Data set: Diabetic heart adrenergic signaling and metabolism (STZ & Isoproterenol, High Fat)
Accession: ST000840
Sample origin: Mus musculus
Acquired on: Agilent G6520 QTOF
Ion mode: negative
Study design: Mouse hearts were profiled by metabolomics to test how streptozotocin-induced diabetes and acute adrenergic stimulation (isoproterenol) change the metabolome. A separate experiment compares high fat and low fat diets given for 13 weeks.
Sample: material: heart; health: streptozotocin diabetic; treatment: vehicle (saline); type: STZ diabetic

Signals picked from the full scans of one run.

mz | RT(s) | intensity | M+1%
476.077 | 1271 | 1.3e3 | -
138.932 | 1271 | 8.6e2 | -
310.884 | 1272 | 1.7e3 | -
173.946 | 1272 | 1.5e3 | -
312.891 | 1272 | 1.5e3 | -
476.071 | 1272 | 1.4e3 | 29
268.886 | 1272 | 8.3e2 | -
292.876 | 1273 | 3.5e3 | 27
210.919 | 1273 | 2.4e3 | -
311.890 | 1273 | 8.4e2 | -
233.911 | 1274 | 3.9e3 | -
287.897 | 1275 | 1.3e3 | -
358.106 | 1276 | 2.3e3 | 28
280.222 | 1276 | 9.3e2 | -
344.093 | 1277 | 2.0e3 | -
419.990 | 1278 | 1.3e3 | -
247.042 | 1279 | 1.8e3 | -
399.988 | 1279 | 1.5e3 | -
159.883 | 1279 | 1.0e3 | -
138.930 | 1279 | 1.0e3 | -
352.840 | 1279 | 9.0e2 | -
421.990 | 1279 | 8.2e2 | -
350.844 | 1280 | 3.7e3 | -
116.922 | 1280 | 3.4e3 | -
192.899 | 1280 | 1.7e3 | -
440.008 | 1280 | 1.4e3 | -
405.988 | 1280 | 1.1e3 | -
447.256 | 1280 | 8.5e2 | -
135.885 | 1280 | 8.4e2 | -
732.050 | 1281 | 2.8e3 | -
748.025 | 1281 | 9.0e2 | -
1058.104 | 1282 | 1.1e3 | -
747.294 | 1283 | 4.0e3 | 41
428.969 | 1283 | 1.0e3 | -
405.982 | 1284 | 1.1e3 | -
192.979 | 1285 | 1.6e3 | -
373.015 | 1285 | 9.5e2 | -
698.067 | 1286 | 1.4e3 | -
735.016 | 1286 | 1.1e3 | -
1066.078 | 1287 | 2.0e3 | -
420.950 | 1287 | 1.6e3 | -
737.010 | 1287 | 1.1e3 | -
654.097 | 1287 | 8.3e2 | -
776.992 | 1288 | 1.2e3 | 35
426.000 | 1289 | 4.6e3 | -
755.008 | 1289 | 3.6e3 | 36
739.020 | 1289 | 3.5e3 | -
450.994 | 1289 | 3.4e3 | -
426.980 | 1289 | 2.7e3 | 19
466.972 | 1289 | 2.5e3 | -
640.912 | 1289 | 1.5e3 | -
1065.075 | 1290 | 4.7e3 | -
504.969 | 1290 | 3.5e3 | -
229.000 | 1290 | 3.3e3 | -
577.035 | 1290 | 2.4e3 | -
138.971 | 1290 | 1.5e3 | -
388.978 | 1290 | 1.1e3 | -
267.059 | 1291 | 1.9e3 | -
1087.055 | 1291 | 1.6e3 | -
1067.066 | 1291 | 9.3e2 | 45
761.001 | 1291 | 8.4e2 | 44
390.985 | 1292 | 2.5e3 | -
719.025 | 1292 | 2.2e3 | -
510.958 | 1292 | 1.9e3 | -
588.934 | 1292 | 1.1e3 | -
1103.031 | 1292 | 1.0e3 | -
385.977 | 1293 | 2.0e3 | -
350.031 | 1293 | 1.8e3 | -
150.970 | 1293 | 1.7e3 | -
528.969 | 1293 | 1.7e3 | -
703.044 | 1293 | 1.7e3 | -
449.995 | 1293 | 1.1e3 | -
740.020 | 1293 | 1.0e3 | -
505.973 | 1293 | 8.6e2 | -
482.949 | 1293 | 8.2e2 | -
1081.050 | 1294 | 1.7e3 | -
484.960 | 1294 | 1.5e3 | -
658.923 | 1294 | 1.5e3 | -
442.934 | 1294 | 1.4e3 | -
373.019 | 1294 | 1.1e3 | -
432.983 | 1295 | 1.4e3 | -
257.909 | 1299 | 8.6e2 | -
524.922 | 1300 | 2.1e3 | 28
422.944 | 1300 | 9.5e2 | -
428.960 | 1301 | 1.0e3 | -
117.921 | 1301 | 9.7e2 | -
136.922 | 1302 | 1.9e3 | -
270.875 | 1302 | 1.7e3 | -
159.882 | 1303 | 2.3e3 | -
135.886 | 1303 | 2.1e3 | -
351.843 | 1303 | 1.6e3 | -
428.815 | 1303 | 1.3e3 | -
132.891 | 1303 | 9.1e2 | -
274.868 | 1304 | 3.8e3 | -
426.968 | 1304 | 2.1e3 | -
192.899 | 1305 | 3.0e3 | -
352.841 | 1305 | 1.6e3 | -
428.819 | 1305 | 1.4e3 | -
174.891 | 1305 | 8.2e2 | -
174.938 | 1307 | 1.1e3 | -
